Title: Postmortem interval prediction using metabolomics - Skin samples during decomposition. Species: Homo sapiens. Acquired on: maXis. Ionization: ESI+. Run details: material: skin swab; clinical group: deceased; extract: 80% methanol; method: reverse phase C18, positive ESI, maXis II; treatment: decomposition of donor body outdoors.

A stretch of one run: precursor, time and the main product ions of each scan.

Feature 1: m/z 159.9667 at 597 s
97.9664 27
105.0342 30
113.9489 12
118.9694 37
126.9642 14
127.0951 19
130.9445 24
131.9754 34
132.9615 16
148.9496 23
154.0157 18
159.9646 100

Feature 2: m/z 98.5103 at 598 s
79.0160 30
87.0042 100
98.5130 57

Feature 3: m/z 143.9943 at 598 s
84.9572 64
98.9684 12
102.9693 25
103.9385 23
103.9952 30
105.0321 22
114.9230 25
114.9430 41
115.9661 53
116.9696 63
117.9741 35
118.9553 29
120.9753 23
121.9312 12
121.9646 100
122.0215 46
123.9473 7
125.9624 21
125.9844 27
132.9636 57
133.9749 18
143.9919 20

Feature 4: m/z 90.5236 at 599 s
86.9956 100
88.0007 84
88.0216 38
89.0026 25

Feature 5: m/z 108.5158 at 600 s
81.9368 71
86.9728 83
86.9987 100
90.9277 43
